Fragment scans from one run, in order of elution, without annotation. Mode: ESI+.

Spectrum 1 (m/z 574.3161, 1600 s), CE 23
98.915 -> 23.2 | 105.924 -> 27.3 | 135.161 -> 25.7 | 202.078 -> 100.0 | 246.932 -> 24.8 | 256.012 -> 30.6 | 307.935 -> 25.4

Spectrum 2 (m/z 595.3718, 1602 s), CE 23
158.597 -> 29.6 | 160.901 -> 24.1 | 202.078 -> 100.0 | 206.103 -> 25.9

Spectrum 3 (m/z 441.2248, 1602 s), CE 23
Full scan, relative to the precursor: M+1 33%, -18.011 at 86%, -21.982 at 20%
54.907 -> 1.8 | 69.092 -> 1.5 | 156.008 -> 1.8 | 202.078 -> 8.0 | 207.149 -> 1.5 | 242.090 -> 1.4 | 328.091 -> 1.6 | 441.225 -> 100.0

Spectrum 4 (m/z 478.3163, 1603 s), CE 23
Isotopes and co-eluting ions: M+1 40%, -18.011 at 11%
59.983 -> 24.1 | 66.044 -> 27.2 | 67.930 -> 26.2 | 115.028 -> 35.7 | 126.118 -> 31.9 | 202.078 -> 100.0 | 206.857 -> 32.3 | 330.109 -> 30.8

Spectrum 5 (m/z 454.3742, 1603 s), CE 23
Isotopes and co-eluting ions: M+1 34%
89.060 -> 32.7 | 133.086 -> 36.9 | 160.136 -> 35.4 | 202.078 -> 100.0 | 242.158 -> 29.7 | 296.181 -> 26.4 | 322.160 -> 31.9 | 437.349 -> 42.5

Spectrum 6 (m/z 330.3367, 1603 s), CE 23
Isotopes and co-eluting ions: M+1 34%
62.541 -> 7.1 | 76.721 -> 5.8 | 101.970 -> 6.3 | 124.312 -> 5.9 | 125.827 -> 6.6 | 159.698 -> 8.1 | 196.668 -> 6.9 | 202.078 -> 26.0 | 330.337 -> 100.0

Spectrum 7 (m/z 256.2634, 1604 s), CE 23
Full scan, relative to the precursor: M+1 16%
256.263 -> 100.0

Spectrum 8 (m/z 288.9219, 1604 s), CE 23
62.904 -> 26.0 | 90.977 -> 64.2 | 108.957 -> 25.1 | 202.077 -> 100.0 | 220.935 -> 54.8 | 243.830 -> 23.1 | 256.264 -> 33.0 | 259.067 -> 25.2

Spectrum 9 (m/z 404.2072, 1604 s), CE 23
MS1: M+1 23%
79.017 -> 27.7 | 81.083 -> 24.9 | 120.009 -> 21.4 | 202.078 -> 100.0 | 281.947 -> 26.5

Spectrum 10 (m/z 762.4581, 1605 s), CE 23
80.948 -> 28.2 | 184.074 -> 22.9 | 202.078 -> 100.0 | 288.804 -> 22.8 | 400.845 -> 21.0 | 431.091 -> 29.5 | 577.522 -> 42.3 | 624.578 -> 26.2

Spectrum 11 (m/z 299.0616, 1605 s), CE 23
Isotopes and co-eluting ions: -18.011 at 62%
88.926 -> 17.1 | 148.994 -> 17.6 | 178.800 -> 15.6 | 202.078 -> 100.0 | 203.083 -> 16.0 | 225.127 -> 62.9 | 234.294 -> 16.7 | 281.052 -> 16.3 | 299.062 -> 56.7

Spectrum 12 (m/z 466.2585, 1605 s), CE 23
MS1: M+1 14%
202.078 -> 100.0 | 203.080 -> 35.4 | 284.716 -> 25.5 | 363.101 -> 27.0 | 400.131 -> 25.1

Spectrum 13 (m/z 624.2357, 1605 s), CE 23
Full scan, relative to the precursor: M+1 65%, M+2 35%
83.961 -> 23.8 | 202.078 -> 100.0 | 209.833 -> 20.1 | 295.103 -> 36.6 | 315.870 -> 22.7 | 418.669 -> 21.8 | 610.929 -> 19.1

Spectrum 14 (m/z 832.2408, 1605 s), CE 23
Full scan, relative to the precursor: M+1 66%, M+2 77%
202.078 -> 42.7 | 221.085 -> 22.7 | 225.043 -> 10.6 | 239.095 -> 14.1 | 281.052 -> 19.4 | 299.062 -> 40.6 | 355.070 -> 100.0 | 359.029 -> 12.1 | 415.037 -> 18.6 | 798.100 -> 10.0

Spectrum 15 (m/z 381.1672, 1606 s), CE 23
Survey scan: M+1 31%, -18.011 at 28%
94.101 -> 2.2 | 127.888 -> 2.5 | 130.922 -> 2.4 | 202.078 -> 10.6 | 206.215 -> 2.2 | 209.941 -> 2.5 | 223.760 -> 2.2 | 227.036 -> 2.1 | 334.673 -> 2.2 | 381.168 -> 100.0

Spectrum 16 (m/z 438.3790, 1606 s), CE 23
104.987 -> 18.7 | 140.974 -> 18.2 | 202.068 -> 24.3 | 202.078 -> 100.0 | 203.084 -> 19.1 | 239.150 -> 22.1 | 240.185 -> 18.5 | 284.287 -> 17.2 | 321.154 -> 16.9 | 371.160 -> 16.8

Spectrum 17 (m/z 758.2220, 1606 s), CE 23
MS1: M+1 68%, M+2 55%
202.078 -> 12.3 | 239.095 -> 22.4 | 281.051 -> 34.0 | 299.062 -> 100.0 | 341.019 -> 12.1 | 355.070 -> 40.4 | 359.029 -> 34.5 | 415.037 -> 34.5 | 429.089 -> 56.9 | 503.107 -> 56.4

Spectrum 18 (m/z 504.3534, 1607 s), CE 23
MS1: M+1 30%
65.068 -> 20.5 | 202.078 -> 100.0 | 203.082 -> 26.6 | 221.240 -> 19.4 | 267.138 -> 23.2 | 300.064 -> 28.9 | 343.868 -> 22.5 | 346.801 -> 19.8

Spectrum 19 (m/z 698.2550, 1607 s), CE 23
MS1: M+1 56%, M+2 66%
202.078 -> 100.0 | 215.995 -> 17.5 | 221.085 -> 20.3 | 239.095 -> 29.5 | 295.103 -> 45.2 | 299.063 -> 23.0 | 369.122 -> 40.4 | 575.433 -> 18.2

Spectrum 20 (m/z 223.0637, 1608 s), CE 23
52.006 -> 11.6 | 84.911 -> 13.4 | 175.962 -> 11.4 | 202.078 -> 36.0 | 223.064 -> 100.0

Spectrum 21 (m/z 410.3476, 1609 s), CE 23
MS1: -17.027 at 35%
59.971 -> 26.0 | 94.090 -> 23.8 | 178.109 -> 25.2 | 202.078 -> 100.0 | 354.153 -> 27.5 | 369.126 -> 24.7

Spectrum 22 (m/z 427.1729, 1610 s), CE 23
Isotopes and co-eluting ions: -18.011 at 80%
125.027 -> 6.7 | 166.981 -> 6.7 | 194.951 -> 6.0 | 202.078 -> 27.5 | 337.321 -> 5.8 | 384.178 -> 6.3 | 389.967 -> 5.4 | 427.173 -> 100.0

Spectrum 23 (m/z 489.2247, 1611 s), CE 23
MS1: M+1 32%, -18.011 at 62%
83.957 -> 2.3 | 84.913 -> 2.1 | 85.894 -> 2.5 | 110.033 -> 2.2 | 130.899 -> 2.1 | 202.078 -> 8.2 | 204.774 -> 2.5 | 324.781 -> 2.5 | 335.666 -> 2.1 | 489.225 -> 100.0

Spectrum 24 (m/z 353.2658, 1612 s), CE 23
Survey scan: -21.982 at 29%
64.987 -> 4.2 | 88.109 -> 5.0 | 142.812 -> 4.2 | 179.172 -> 4.2 | 202.078 -> 17.2 | 226.892 -> 4.7 | 337.073 -> 5.2 | 353.267 -> 100.0

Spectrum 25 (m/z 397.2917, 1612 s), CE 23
74.956 -> 24.9 | 88.978 -> 21.7 | 107.039 -> 22.4 | 127.112 -> 47.0 | 202.078 -> 100.0 | 214.878 -> 22.6 | 244.216 -> 21.9 | 262.766 -> 20.6 | 282.768 -> 21.6 | 397.289 -> 82.0

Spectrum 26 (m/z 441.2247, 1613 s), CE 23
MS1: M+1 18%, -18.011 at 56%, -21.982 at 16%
185.137 -> 1.2 | 196.936 -> 1.3 | 202.078 -> 7.0 | 238.048 -> 1.2 | 244.161 -> 1.4 | 283.343 -> 1.4 | 393.410 -> 1.3 | 421.434 -> 1.2 | 423.292 -> 1.6 | 441.225 -> 100.0

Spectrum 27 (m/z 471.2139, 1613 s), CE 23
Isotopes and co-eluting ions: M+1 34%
110.938 -> 6.5 | 113.847 -> 7.2 | 202.078 -> 29.2 | 203.082 -> 6.9 | 256.855 -> 6.8 | 294.045 -> 7.0 | 471.214 -> 100.0

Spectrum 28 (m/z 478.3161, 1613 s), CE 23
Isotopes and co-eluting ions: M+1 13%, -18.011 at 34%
202.078 -> 100.0 | 250.903 -> 18.7 | 253.310 -> 18.3 | 329.826 -> 24.1

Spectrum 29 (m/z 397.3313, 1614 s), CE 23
116.107 -> 7.8 | 127.112 -> 20.1 | 134.118 -> 15.4 | 155.143 -> 19.3 | 202.078 -> 28.5 | 207.251 -> 8.5 | 298.054 -> 7.6 | 379.342 -> 8.8 | 380.354 -> 11.8 | 397.330 -> 100.0

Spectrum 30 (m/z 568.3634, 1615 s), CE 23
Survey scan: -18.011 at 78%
177.136 -> 17.4 | 202.078 -> 100.0 | 209.218 -> 16.1 | 234.765 -> 19.3 | 238.869 -> 15.6 | 253.169 -> 16.6 | 262.297 -> 18.7 | 284.856 -> 18.1 | 311.171 -> 17.0 | 391.101 -> 19.8

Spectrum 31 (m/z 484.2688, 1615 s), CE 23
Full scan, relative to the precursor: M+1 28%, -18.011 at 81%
141.085 -> 11.8 | 202.078 -> 40.1 | 249.276 -> 14.4 | 262.179 -> 15.4 | 355.706 -> 12.4 | 399.178 -> 14.1 | 484.276 -> 100.0

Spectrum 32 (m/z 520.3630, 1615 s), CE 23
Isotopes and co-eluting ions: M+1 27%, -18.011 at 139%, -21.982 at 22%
101.945 -> 21.8 | 109.921 -> 22.3 | 172.176 -> 19.7 | 202.078 -> 100.0 | 324.264 -> 25.1 | 373.781 -> 23.8 | 446.977 -> 19.9 | 454.361 -> 23.1

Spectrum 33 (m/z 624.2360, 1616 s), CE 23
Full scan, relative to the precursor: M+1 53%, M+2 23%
202.078 -> 100.0 | 239.095 -> 29.7 | 240.867 -> 25.6 | 295.103 -> 33.9 | 523.323 -> 27.6 | 558.462 -> 29.1

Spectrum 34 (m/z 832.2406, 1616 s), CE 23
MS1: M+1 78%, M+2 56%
202.078 -> 19.7 | 221.085 -> 15.0 | 239.095 -> 12.4 | 281.051 -> 11.7 | 295.104 -> 6.9 | 299.062 -> 19.6 | 355.070 -> 100.0 | 359.028 -> 7.5 | 415.039 -> 10.2 | 429.090 -> 14.6

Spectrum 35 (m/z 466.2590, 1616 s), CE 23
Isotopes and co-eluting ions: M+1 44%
59.038 -> 23.3 | 60.995 -> 23.8 | 151.915 -> 24.7 | 168.824 -> 23.1 | 202.078 -> 100.0 | 203.084 -> 23.8 | 233.280 -> 23.4

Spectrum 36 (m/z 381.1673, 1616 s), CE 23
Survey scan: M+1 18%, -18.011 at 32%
104.920 -> 1.7 | 116.107 -> 1.9 | 156.168 -> 2.1 | 202.078 -> 8.1 | 272.814 -> 1.8 | 331.696 -> 2.0 | 381.167 -> 100.0

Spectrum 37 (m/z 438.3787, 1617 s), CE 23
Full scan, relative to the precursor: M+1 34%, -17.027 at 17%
96.037 -> 18.1 | 202.078 -> 100.0 | 239.149 -> 37.8 | 245.745 -> 20.4 | 350.730 -> 21.2

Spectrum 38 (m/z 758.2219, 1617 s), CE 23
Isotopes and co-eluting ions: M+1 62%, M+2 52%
202.078 -> 19.0 | 221.085 -> 18.3 | 239.095 -> 19.8 | 281.051 -> 43.0 | 299.062 -> 100.0 | 355.071 -> 44.2 | 359.029 -> 41.0 | 415.037 -> 45.8 | 429.088 -> 61.6 | 503.108 -> 60.6

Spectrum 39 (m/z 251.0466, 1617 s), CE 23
75.044 -> 3.5 | 117.105 -> 1.8 | 135.080 -> 8.2 | 202.078 -> 9.3 | 251.047 -> 100.0

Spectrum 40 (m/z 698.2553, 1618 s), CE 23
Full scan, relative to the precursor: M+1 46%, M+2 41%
188.824 -> 26.0 | 202.078 -> 100.0 | 221.085 -> 45.7 | 239.095 -> 68.6 | 295.103 -> 50.6 | 299.062 -> 35.8 | 369.123 -> 81.2 | 565.261 -> 26.4 | 573.348 -> 26.7 | 663.162 -> 30.0

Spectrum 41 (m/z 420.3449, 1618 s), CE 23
80.993 -> 3.7 | 135.905 -> 4.0 | 202.078 -> 17.1 | 283.262 -> 3.9 | 393.238 -> 4.2 | 420.345 -> 100.0

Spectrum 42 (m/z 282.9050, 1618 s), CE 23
97.102 -> 26.9 | 109.946 -> 29.7 | 179.893 -> 32.1 | 202.078 -> 100.0 | 247.243 -> 32.0 | 265.253 -> 39.4 | 272.198 -> 26.1

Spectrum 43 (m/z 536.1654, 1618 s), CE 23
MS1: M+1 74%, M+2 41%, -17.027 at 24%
82.895 -> 26.0 | 90.986 -> 22.9 | 142.151 -> 23.0 | 161.143 -> 24.4 | 202.078 -> 89.8 | 281.051 -> 29.5 | 287.836 -> 23.4 | 299.062 -> 100.0 | 415.036 -> 48.6 | 450.034 -> 25.5

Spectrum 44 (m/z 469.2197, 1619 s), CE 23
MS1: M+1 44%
67.972 -> 7.8 | 74.955 -> 8.5 | 84.083 -> 7.4 | 183.043 -> 8.3 | 202.078 -> 43.0 | 386.796 -> 8.8 | 469.220 -> 100.0

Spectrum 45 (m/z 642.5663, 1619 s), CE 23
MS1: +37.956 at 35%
112.051 -> 21.7 | 191.108 -> 21.9 | 202.078 -> 100.0 | 242.295 -> 21.1 | 282.976 -> 20.2 | 334.993 -> 26.9 | 503.752 -> 22.4 | 608.380 -> 26.0

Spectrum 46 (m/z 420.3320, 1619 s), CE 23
67.097 -> 15.3 | 81.033 -> 14.0 | 83.934 -> 14.6 | 91.904 -> 17.0 | 96.902 -> 15.3 | 101.866 -> 17.2 | 149.880 -> 16.6 | 202.078 -> 100.0 | 226.970 -> 17.6 | 412.437 -> 18.9

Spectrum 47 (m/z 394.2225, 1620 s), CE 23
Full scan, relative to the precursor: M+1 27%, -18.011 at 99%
90.502 -> 21.9 | 96.225 -> 22.0 | 202.078 -> 100.0 | 203.081 -> 33.6

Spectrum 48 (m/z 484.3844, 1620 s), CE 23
85.102 -> 20.8 | 143.038 -> 23.3 | 154.887 -> 22.5 | 202.078 -> 100.0 | 209.117 -> 22.6 | 252.909 -> 21.2 | 254.881 -> 21.7 | 275.109 -> 18.5 | 399.180 -> 26.1 | 409.222 -> 21.0

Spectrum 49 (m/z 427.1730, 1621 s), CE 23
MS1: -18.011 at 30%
61.907 -> 5.2 | 101.135 -> 4.9 | 103.044 -> 4.8 | 202.078 -> 23.0 | 249.901 -> 6.0 | 295.099 -> 5.9 | 427.173 -> 100.0

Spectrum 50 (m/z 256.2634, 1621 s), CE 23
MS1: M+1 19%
256.263 -> 100.0

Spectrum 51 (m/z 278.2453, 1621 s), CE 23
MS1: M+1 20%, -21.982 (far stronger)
95.041 -> 4.4 | 146.855 -> 4.6 | 149.024 -> 5.6 | 151.868 -> 4.7 | 171.932 -> 6.6 | 178.069 -> 5.1 | 185.889 -> 5.3 | 202.078 -> 24.9 | 278.245 -> 100.0

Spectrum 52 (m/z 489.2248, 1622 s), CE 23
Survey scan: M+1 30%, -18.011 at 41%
141.184 -> 2.3 | 171.094 -> 2.5 | 202.078 -> 12.4 | 246.070 -> 2.3 | 418.996 -> 3.2 | 475.118 -> 2.3 | 489.225 -> 100.0

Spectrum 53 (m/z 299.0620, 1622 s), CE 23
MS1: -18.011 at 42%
60.995 -> 23.3 | 113.859 -> 20.8 | 147.922 -> 20.2 | 187.146 -> 20.3 | 202.077 -> 100.0 | 221.944 -> 20.6 | 225.127 -> 50.4 | 225.255 -> 20.9 | 267.059 -> 22.7 | 299.061 -> 59.3

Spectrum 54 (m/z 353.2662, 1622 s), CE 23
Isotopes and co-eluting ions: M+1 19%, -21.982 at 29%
75.957 -> 2.0 | 132.069 -> 2.1 | 202.078 -> 9.5 | 203.084 -> 2.3 | 231.827 -> 2.2 | 288.061 -> 2.2 | 353.267 -> 100.0

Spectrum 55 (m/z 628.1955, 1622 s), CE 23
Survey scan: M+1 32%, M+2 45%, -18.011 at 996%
72.893 -> 29.2 | 202.078 -> 100.0 | 203.082 -> 34.5 | 370.703 -> 30.7 | 390.351 -> 33.0 | 549.113 -> 26.3 | 613.121 -> 27.3

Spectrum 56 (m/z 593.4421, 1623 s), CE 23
133.086 -> 32.8 | 202.078 -> 100.0 | 217.828 -> 19.6 | 319.957 -> 20.4 | 450.040 -> 25.6 | 450.081 -> 22.2 | 478.147 -> 24.1

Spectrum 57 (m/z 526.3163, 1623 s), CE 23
64.033 -> 18.1 | 158.845 -> 18.7 | 202.078 -> 100.0 | 223.108 -> 20.9 | 243.798 -> 21.2 | 273.060 -> 17.2 | 327.201 -> 45.1 | 385.043 -> 19.8 | 397.687 -> 20.1

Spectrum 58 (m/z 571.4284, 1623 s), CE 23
133.086 -> 44.3 | 167.876 -> 21.5 | 177.112 -> 25.4 | 178.823 -> 22.0 | 202.078 -> 100.0 | 555.409 -> 44.2

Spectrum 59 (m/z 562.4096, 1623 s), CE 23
82.072 -> 17.6 | 94.048 -> 18.2 | 133.086 -> 16.4 | 143.915 -> 18.1 | 144.006 -> 20.7 | 163.182 -> 21.3 | 202.077 -> 100.0 | 277.310 -> 18.0

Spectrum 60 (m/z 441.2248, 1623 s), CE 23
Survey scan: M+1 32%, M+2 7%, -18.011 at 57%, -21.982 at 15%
202.078 -> 4.4 | 203.081 -> 1.4 | 228.196 -> 1.2 | 318.205 -> 1.8 | 441.225 -> 100.0

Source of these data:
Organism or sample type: Homo sapiens
Acquired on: Thermo Orbitrap Exploris 240
Time: 24 hours post infection
Strain: HFF-hTERT fibroblasts
Material: cultured fibroblast cells
Treatment: HCMV infection (TB40/E-GFP)
This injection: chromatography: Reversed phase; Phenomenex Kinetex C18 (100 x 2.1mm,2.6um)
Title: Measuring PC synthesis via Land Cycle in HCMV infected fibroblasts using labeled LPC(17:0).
